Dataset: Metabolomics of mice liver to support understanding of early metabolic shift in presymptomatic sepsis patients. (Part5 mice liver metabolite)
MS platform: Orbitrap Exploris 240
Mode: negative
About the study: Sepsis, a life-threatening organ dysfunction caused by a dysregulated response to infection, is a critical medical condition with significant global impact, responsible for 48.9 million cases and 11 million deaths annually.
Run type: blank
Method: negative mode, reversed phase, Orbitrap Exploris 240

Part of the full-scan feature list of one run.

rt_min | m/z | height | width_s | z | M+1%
8.80 | 187.098 | 6.4e4 | 6 | - | -
8.80 | 189.940 | 6.3e4 | 5 | - | -
8.80 | 669.161 | 5.9e4 | 3 | - | -
8.80 | 629.220 | 5.3e4 | 3 | - | -
8.80 | 203.074 | 5.1e4 | 9 | - | -
8.80 | 627.150 | 4.7e4 | 5 | - | -
8.80 | 126.905 | 4.5e4 | 18 | - | -
8.80 | 803.091 | 3.8e4 | 4 | - | -
8.80 | 641.192 | 3.7e4 | 3 | - | -
8.81 | 935.512 | 1.0e5 | 3 | - | -
8.81 | 687.193 | 9.7e4 | 3 | - | -
8.81 | 494.228 | 9.4e4 | 3 | - | -
8.81 | 136.863 | 9.2e4 | 16 | - | -
8.81 | 561.174 | 8.9e4 | 5 | - | -
8.81 | 611.155 | 8.5e4 | 4 | - | -
8.81 | 574.225 | 7.9e4 | 3 | - | -
8.81 | 569.306 | 7.7e4 | 3 | - | -
8.81 | 615.193 | 7.4e4 | 4 | - | -
8.81 | 553.211 | 7.3e4 | 3 | - | -
8.81 | 647.132 | 7.1e4 | 4 | - | -
8.81 | 353.200 | 7.0e4 | 3 | - | -
8.81 | 509.236 | 6.7e4 | 3 | - | -
8.81 | 574.144 | 6.6e4 | 4 | - | -
8.81 | 557.198 | 6.3e4 | 3 | - | -
8.81 | 562.180 | 6.2e4 | 4 | - | -
8.81 | 737.148 | 5.6e4 | 3 | - | -
8.81 | 528.220 | 4.8e4 | 3 | - | -
8.81 | 114.329 | 4.8e4 | 3 | - | -
8.81 | 147.939 | 4.2e4 | 51 | - | -
8.81 | 944.517 | 4.1e4 | 3 | - | -
8.81 | 582.179 | 3.8e4 | 5 | - | -
8.81 | 451.808 | 3.6e4 | 19 | - | -
8.81 | 391.907 | 3.4e4 | 7 | - | -
8.82 | 495.267 | 9.6e4 | 3 | - | -
8.82 | 677.238 | 9.0e4 | 5 | - | -
8.82 | 649.131 | 7.7e4 | 4 | - | -
8.82 | 544.204 | 7.6e4 | 5 | - | -
8.82 | 442.166 | 7.3e4 | 5 | - | -
8.82 | 175.942 | 7.3e4 | 7 | - | -
8.82 | 683.255 | 6.6e4 | 5 | - | -
